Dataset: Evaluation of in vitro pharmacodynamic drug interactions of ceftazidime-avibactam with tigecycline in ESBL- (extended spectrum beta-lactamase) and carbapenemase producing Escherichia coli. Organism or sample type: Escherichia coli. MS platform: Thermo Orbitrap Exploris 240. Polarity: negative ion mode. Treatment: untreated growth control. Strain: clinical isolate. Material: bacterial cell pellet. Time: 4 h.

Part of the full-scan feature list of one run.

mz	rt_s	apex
502.8073	484	7.7e4
156.9829	484	7.4e4
414.8598	484	8.8e4
332.8961	484	8.2e4
600.7844	484	7.6e4
328.9006	485	1.0e6
426.8778	485	8.8e5
240.9523	485	3.3e5
720.8077	485	1.9e5
118.9308	485	1.5e5
430.8729	485	1.2e5
510.8385	485	1.0e5
528.8497	485	1.0e5
610.8130	485	7.4e4
512.8362	485	7.3e4
61.0181	486	2.2e6
646.8754	486	1.5e6
338.9295	486	1.4e6
436.9066	486	1.4e6
534.8832	486	6.5e5
744.8522	486	6.0e5
524.8544	486	6.0e5
632.8598	486	3.8e5
622.8311	486	3.4e5
532.9249	486	3.0e5
454.9177	486	2.8e5
494.9566	486	2.2e5
159.9654	486	2.0e5
842.8290	486	1.8e5
356.9415	486	1.7e5
730.8363	486	1.4e5
650.8714	486	1.1e5
408.9118	486	8.1e4
506.8883	486	8.1e4
324.9138	486	7.8e4
453.8966	486	7.8e4
818.7845	486	7.5e4
434.9483	486	6.4e5
552.8943	486	1.5e5
128.9597	486	1.2e5
608.8158	486	7.4e4
355.9197	486	7.4e4
630.9014	487	1.5e5
422.8910	487	9.2e4
820.7823	487	7.8e4
299.0025	487	3.2e5
156.9631	487	2.1e5
157.0030	487	7.2e4
336.9712	488	5.7e5
238.9940	488	2.9e5
396.9800	488	2.6e5
420.9327	488	1.3e5
121.0296	488	1.1e5
436.9459	489	9.7e4
322.9554	489	7.9e4
85.0295	491	8.0e4
89.0244	491	9.6e5
119.0171	491	2.2e5
352.2134	491	1.3e5
244.9653	491	9.3e4
221.0308	492	3.9e5
179.0382	492	1.5e5
61.0181	493	2.0e6
202.0264	493	1.9e5
585.3431	493	1.0e5
61.9884	494	1.2e6
127.0014	494	3.6e5
136.8633	494	8.7e4
132.9467	494	3.7e5
235.9737	496	2.5e5
179.0382	496	1.2e5
202.0291	496	1.0e5
61.0181	496	1.9e6
136.8633	496	1.2e5
61.9884	497	2.1e6
127.0014	497	3.5e5
234.9759	497	2.0e5
65.0146	497	1.1e5
123.9023	498	2.8e5
89.0244	499	9.5e5
132.8680	499	5.6e5
134.0474	499	9.4e4
105.9895	499	8.3e4
83.0251	499	7.1e5
123.9022	499	3.0e5
187.0100	499	9.1e4
162.9400	501	4.3e5
106.0412	501	1.2e5
83.0251	502	6.3e5
89.0245	503	9.3e5
217.0031	503	5.4e5
75.0088	503	2.5e5
136.8633	503	2.0e5
85.9996	503	9.8e4
155.8743	503	8.9e4
221.8006	504	1.1e5
179.0383	504	9.3e4
61.0181	505	2.0e6
132.8680	506	8.1e5
180.9237	506	1.9e5
223.7985	506	1.2e5
125.9004	507	1.3e5
182.9216	508	8.0e4
61.0182	508	1.9e6
146.9661	509	1.4e6
61.0181	510	1.9e6
123.9022	510	2.9e5
225.7959	511	7.3e4
61.0181	511	1.8e6
179.0383	511	1.0e5
73.0295	512	3.0e5
89.0244	513	8.3e5
136.8633	514	1.8e5
155.0019	516	2.4e5
179.0382	516	9.3e4
201.0256	517	1.5e6
170.8334	517	1.2e6
132.8679	517	9.0e5
137.1046	517	2.4e5
127.0014	517	2.6e5
125.8992	517	8.3e4
123.9022	518	3.1e5
208.9347	518	1.4e5
176.8262	519	9.6e4
61.0181	520	1.9e6
132.8679	521	1.1e6
134.8651	521	5.3e5
155.0019	521	2.7e5
195.8553	521	8.4e4
61.0182	521	1.9e6
134.8950	521	2.7e5
172.8322	521	1.8e5
61.0182	523	1.8e6
123.9022	523	3.0e5
134.8662	523	2.6e5
136.8633	523	2.5e5
174.8291	523	3.4e5
168.8364	524	1.1e6
174.8273	524	1.3e5
136.8918	524	9.9e4
197.8523	524	9.1e4
61.0181	524	1.8e6
170.8333	524	1.8e6
134.8948	524	3.6e5
123.9022	524	3.3e5
73.0295	524	3.1e5
159.0776	524	2.3e5
176.8263	524	1.2e5
194.9059	524	9.5e4
116.9286	525	1.1e5
250.9816	525	1.1e5
236.9529	525	8.6e4
119.9471	526	2.6e5
180.9237	526	1.3e5
121.9442	526	7.9e4
83.0251	526	5.6e5
158.9392	526	2.4e5
221.0307	527	1.5e6
159.0776	527	1.2e6
244.0550	527	2.7e5
265.0749	528	1.5e6
241.0806	528	7.2e5
352.2134	528	1.7e5
61.2260	528	6.8e5
320.9970	528	5.2e5
196.9944	528	3.6e5
472.0037	528	3.0e5
305.0089	529	7.3e5
649.0086	529	5.2e5
112.9857	529	4.2e5
127.9965	529	2.7e5
116.9725	529	2.2e6
118.9696	529	8.9e5
608.9904	529	7.4e5
446.9820	529	5.1e5
690.9928	529	4.2e5
117.2579	529	2.6e5
362.9821	530	1.7e6
756.0389	530	1.3e6
280.9785	530	9.7e5
358.9952	530	6.6e5
283.0285	530	6.3e5
528.9845	530	6.2e5
523.0006	530	5.6e5
447.0350	530	5.5e5
364.9792	530	5.4e5
427.0188	530	2.5e5
444.9848	531	1.4e6
526.9876	531	1.2e6
831.0345	531	9.3e5
872.0356	531	7.3e5
440.9981	531	6.5e5
799.0455	531	6.0e5
756.5404	531	5.8e5
96.7574	531	4.8e5
223.0647	531	3.1e5
838.5434	531	1.6e6
70.3379	531	1.4e6
797.5425	531	1.0e6
865.0273	531	7.6e5
365.0319	531	4.5e5
282.9754	531	3.4e5
783.0246	532	1.3e6
879.5451	532	1.3e6
76.2563	532	4.3e5
605.0034	532	3.3e5
127.0027	532	3.1e5
137.7593	532	2.2e5
79.4495	533	5.9e5
831.5356	533	5.0e5
554.0396	533	4.7e5
749.0308	533	3.7e5
198.9755	533	3.1e5
790.0327	533	8.0e5
386.9212	533	7.2e5
276.9917	533	4.5e5
468.8934	533	4.3e5
319.0385	533	1.9e5
304.9517	534	8.1e5
76.2565	534	4.4e5
390.0342	534	4.1e5
718.0453	534	3.7e5
550.8587	534	2.7e5
768.0183	534	2.6e5
305.0939	535	6.7e5
387.1280	535	5.5e5
305.0380	535	5.3e5
469.1641	535	4.0e5
809.0211	535	3.1e5
386.9997	535	2.5e5
469.0463	536	9.7e5
223.0129	536	4.7e5
117.2584	536	3.4e5
223.0664	536	2.8e5
82.0030	536	1.9e5
469.0118	536	8.2e5
304.9487	536	5.6e5
158.9392	536	3.1e5
143.0235	536	2.8e5
468.8874	536	2.8e5
731.0113	537	3.1e5
469.0012	537	2.7e5
529.0375	537	2.4e5
223.0144	538	3.9e5
141.0259	538	3.5e5
127.9966	538	2.1e5
210.0078	538	1.7e5
666.0686	538	5.0e5
502.0629	539	1.3e6
170.0436	539	7.2e5
498.0559	539	4.2e5
427.0189	539	3.2e5
831.5368	539	3.1e5
387.0554	539	2.8e5
850.0230	539	2.1e5
662.0613	539	1.9e5
141.0400	539	1.8e6
140.9952	539	1.4e6
420.0602	539	1.3e6
338.0568	539	1.1e6
584.0655	539	7.5e5
141.0235	539	6.9e5
567.0059	539	6.4e5
256.0537	539	4.2e5
345.0158	539	2.5e5
137.1046	539	2.3e5
252.0465	539	1.7e5
416.0531	540	4.3e5
748.0712	540	3.2e5
509.0215	540	2.8e5
88.0404	541	4.8e5
172.9580	541	2.8e5
580.0586	541	2.5e5
92.0476	541	1.5e6
485.0032	541	8.6e5
334.0497	541	3.3e5
320.9971	542	5.1e5
387.0134	542	4.9e5
472.0039	542	2.0e5
634.9933	542	1.2e5
809.5237	542	1.1e5
651.0960	542	1.1e5
141.0208	543	1.5e6
196.9944	543	4.4e5
390.0010	543	3.4e5
307.9977	543	1.7e5
198.9755	543	1.5e5
405.0871	543	4.7e5
487.0897	543	3.5e5
569.0923	543	2.7e5
574.9934	543	2.1e5
568.0097	543	1.4e5
636.0090	543	1.0e5
718.0453	543	8.0e4
159.0776	544	1.7e6
323.0837	544	5.7e5
656.9960	544	3.4e5
621.0235	544	1.4e5
610.9878	544	8.5e4
463.0124	544	8.3e4
241.0806	545	1.8e6
61.9884	545	1.6e6
143.9915	545	1.2e6
403.0005	545	7.9e5
225.9945	545	1.5e5
143.0237	545	1.3e5
99.0064	545	1.1e5
381.0097	545	8.3e4
227.0649	545	7.6e4
140.9949	545	6.5e5
244.0551	545	3.4e5
156.9123	545	1.2e5
171.0276	545	1.1e5
430.9694	545	7.4e4
122.0645	546	1.6e6
119.0729	546	1.0e5
611.0405	546	7.8e4
235.9737	546	1.7e5
267.2330	546	1.4e5
304.1311	546	1.4e5
388.9849	546	1.4e5
386.9200	546	1.1e5
470.9876	547	1.4e5
73.0295	548	4.3e5
203.0642	548	3.0e5
518.0642	548	1.1e5
368.0741	548	1.1e6
450.0770	548	1.0e6
614.0824	548	3.8e5
305.0976	548	1.1e5
367.0705	548	7.2e4
207.0421	549	1.4e6
532.0797	549	5.8e5
778.0880	549	1.6e5
600.0669	549	8.9e4
141.0411	549	3.8e5
354.0583	549	1.4e5
266.1147	549	1.1e5
136.8631	549	7.6e4
285.0672	549	7.3e4
286.0706	550	9.1e5
267.1181	550	8.8e5
696.0852	550	2.2e5
436.0614	550	1.6e5
180.0231	550	1.3e5
206.0387	550	1.0e5
449.0735	550	9.2e4
306.9815	550	8.0e4
272.0549	550	7.6e4
240.9697	550	7.4e4
190.0519	551	2.9e5
513.1272	551	7.4e4
76.0315	551	2.5e5
141.0402	552	6.5e5
299.0064	553	1.0e5
119.0171	553	6.9e5
266.0743	553	1.2e5
221.1547	553	1.1e5
85.0295	554	2.9e5
121.0611	554	2.3e5
352.2134	554	2.1e5
585.3430	554	1.2e5
702.5075	554	9.8e4
305.0118	554	9.6e4
297.2435	554	7.9e4
140.9946	554	4.6e5
253.1446	554	9.4e4
141.0134	555	5.3e5
375.1793	555	1.1e5
303.0339	556	1.4e5
307.0676	556	3.3e5
448.1501	556	1.1e5
453.1258	556	9.4e4
167.0327	556	9.1e4
61.9884	557	1.8e6
85.0295	557	4.0e5
141.0392	557	3.9e5
222.0303	557	2.3e5
179.0383	558	5.0e5
73.0295	558	3.8e5
323.0445	558	3.3e5
367.0890	558	2.0e5
61.9884	558	1.7e6
493.0845	559	9.4e4
114.0562	559	9.2e4
170.0920	559	8.8e4
156.9910	561	8.1e5
141.0404	561	3.2e5
235.1214	561	7.9e4
61.0181	562	2.1e6
203.0232	562	1.4e5
425.0586	562	8.8e4
83.0251	563	4.3e5
140.9942	563	3.4e5
158.9392	564	3.6e5
179.0383	565	4.3e5
61.0182	565	2.1e6
136.8634	565	7.2e4
234.9759	566	1.0e5
141.0134	567	2.6e5
